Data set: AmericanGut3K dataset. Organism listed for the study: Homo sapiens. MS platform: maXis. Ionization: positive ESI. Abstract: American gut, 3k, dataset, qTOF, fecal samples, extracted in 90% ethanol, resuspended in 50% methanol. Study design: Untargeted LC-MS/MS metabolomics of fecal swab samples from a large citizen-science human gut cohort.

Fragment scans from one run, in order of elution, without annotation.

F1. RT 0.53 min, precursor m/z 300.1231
(184.1131,109)
(212.1056,129)
(268.0968,999)
(269.0995,119)
(286.1088,128)
(300.1225,59)

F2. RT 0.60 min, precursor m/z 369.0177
(143.1169,596)
(158.0026,672)
(161.9821,538)
(170.9655,519)
(231.9536,615)
(248.9164,423)
(252.9341,519)
(259.1854,538)
(264.9337,519)
(269.8960,423)
(282.9782,672)
(294.9707,730)
(298.3160,999)
(302.8978,423)
(343.0167,538)
(349.0023,807)
(349.1903,500)
(355.9535,557)

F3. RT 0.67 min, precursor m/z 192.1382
(95.0845,63)
(98.0605,63)
(112.0761,79)
(121.1012,123)
(122.9626,52)
(135.0762,71)
(155.0367,74)
(163.1210,60)
(167.9769,106)
(169.9583,57)
(170.9648,85)
(172.0414,98)
(192.1396,999)

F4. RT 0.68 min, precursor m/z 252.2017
(103.0781,86)
(112.0744,77)
(124.1120,70)
(133.0843,81)
(136.1529,79)
(140.0990,88)
(173.0152,79)
(180.9923,88)
(182.1499,108)
(192.1444,160)
(212.9659,83)
(213.2702,90)
(217.0921,72)
(233.1159,108)
(235.1703,224)
(236.1767,75)
(247.0841,83)
(252.1979,999)

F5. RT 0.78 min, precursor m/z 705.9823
(86.0969,83)
(187.9471,70)
(213.9950,75)
(233.1261,80)
(320.9677,75)
(371.9668,75)
(449.9503,70)
(467.9368,139)
(581.9017,94)
(601.7278,94)
(602.0157,126)
(603.0017,72)
(622.0367,67)
(643.8174,83)
(644.0101,999)
(646.9654,67)
(663.4904,88)
(705.9839,480)

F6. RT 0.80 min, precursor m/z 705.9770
(84.8986,104)
(185.9455,82)
(289.1963,78)
(351.9508,85)
(496.0242,118)
(499.0177,82)
(521.9982,95)
(524.0464,88)
(540.0075,137)
(602.0118,258)
(622.0355,124)
(623.8494,114)
(644.0081,999)
(645.0278,134)
(646.0108,104)
(654.7199,88)
(697.3964,95)
(705.9852,304)

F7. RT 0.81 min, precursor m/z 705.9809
(84.0774,89)
(84.9290,70)
(88.1115,73)
(249.0125,81)
(283.9174,87)
(299.0554,78)
(466.9743,78)
(581.0419,81)
(602.0099,159)
(615.9678,92)
(622.0166,156)
(643.8905,112)
(644.0101,999)
(645.0080,354)
(678.0132,109)
(682.7812,75)
(703.8293,95)
(705.9839,595)

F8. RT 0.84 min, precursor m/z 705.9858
(84.9559,50)
(244.9327,66)
(267.9427,57)
(300.9511,50)
(342.0207,66)
(391.9695,73)
(570.1763,64)
(582.0159,58)
(602.0224,80)
(603.0294,58)
(622.0267,124)
(643.9086,50)
(644.0137,999)
(645.0151,89)
(675.5944,53)
(678.0007,71)
(685.9728,69)
(705.9786,317)

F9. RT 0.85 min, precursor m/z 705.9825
(84.0769,64)
(87.1017,84)
(270.9271,73)
(286.9390,71)
(382.0594,66)
(426.9580,62)
(458.2860,62)
(520.0217,79)
(532.8078,77)
(568.9948,53)
(602.0273,157)
(622.0227,269)
(644.0093,999)
(644.8836,53)
(645.0056,240)
(645.1174,66)
(685.8823,53)
(705.9739,633)

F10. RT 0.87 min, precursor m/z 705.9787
(84.0832,164)
(88.0763,83)
(185.0266,80)
(229.9044,80)
(250.9154,70)
(268.9928,86)
(313.0650,70)
(421.9788,73)
(518.0259,117)
(562.0214,138)
(602.0201,350)
(603.0159,88)
(622.0360,140)
(643.8877,88)
(644.0100,999)
(644.9991,143)
(646.0342,73)
(705.9886,379)

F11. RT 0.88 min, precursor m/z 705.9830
(83.0202,105)
(84.0818,135)
(88.1133,135)
(208.9106,95)
(245.1063,91)
(271.1238,85)
(478.9933,75)
(516.0890,78)
(550.8818,139)
(568.8915,88)
(602.0226,196)
(622.0181,173)
(628.8677,105)
(644.0082,999)
(645.0012,98)
(645.0330,139)
(645.3015,112)
(683.0413,81)

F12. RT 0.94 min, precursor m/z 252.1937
(114.0570,121)
(117.0899,109)
(121.0999,211)
(135.1167,81)
(136.1095,90)
(138.1296,208)
(159.1187,102)
(181.1213,74)
(182.9323,84)
(184.9920,81)
(207.1773,130)
(217.1577,168)
(227.0314,115)
(229.0750,74)
(234.1859,223)
(235.1719,136)
(247.0879,189)
(252.1954,999)
